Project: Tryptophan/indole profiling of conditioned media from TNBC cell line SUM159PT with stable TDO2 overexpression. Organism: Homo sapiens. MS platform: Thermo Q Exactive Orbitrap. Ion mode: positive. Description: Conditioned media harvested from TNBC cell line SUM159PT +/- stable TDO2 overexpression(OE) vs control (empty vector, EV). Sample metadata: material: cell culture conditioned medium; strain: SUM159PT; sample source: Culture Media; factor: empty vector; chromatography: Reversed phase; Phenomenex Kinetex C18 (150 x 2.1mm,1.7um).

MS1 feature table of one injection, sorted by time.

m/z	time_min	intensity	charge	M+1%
141.051	1.67	4.1e4	-	-
224.128	1.67	4.0e4	-	-
154.967	1.67	3.3e4	-	-
142.991	1.67	3.3e4	-	-
149.060	1.67	3.2e4	-	-
173.117	1.67	3.0e4	-	-
100.510	1.68	3.7e5	-	-
203.091	1.68	3.5e5	-	-
130.065	1.68	3.4e5	-	-
253.128	1.68	2.3e5	-	-
275.109	1.68	2.0e5	-	-
270.154	1.68	1.8e5	-	-
117.091	1.68	1.6e5	-	-
152.128	1.68	1.4e5	-	-
126.972	1.68	1.3e5	-	-
243.084	1.68	1.3e5	-	-
173.030	1.68	1.3e5	-	-
136.112	1.68	1.2e5	-	-
237.123	1.68	1.1e5	-	-
200.972	1.68	1.0e5	-	-
180.159	1.68	9.9e4	-	-
227.982	1.68	8.4e4	-	-
101.509	1.68	6.0e4	-	-
177.112	1.68	5.5e4	-	-
97.040	1.68	3.0e4	-	-
328.232	1.69	4.2e5	-	-
295.128	1.69	3.8e5	1	17
170.060	1.69	3.7e5	-	-
292.128	1.69	3.3e5	-	-
305.156	1.69	3.1e5	-	-
143.072	1.69	2.0e5	-	-
295.165	1.69	1.1e5	-	-
181.072	1.69	6.5e4	-	-
241.104	1.69	5.4e4	-	-
172.133	1.69	5.4e4	-	-
91.054	1.69	3.7e4	-	-
112.062	1.69	3.1e4	-	-
110.023	1.69	2.6e4	-	-
320.124	1.69	5.2e5	-	-
197.128	1.69	3.0e5	-	-
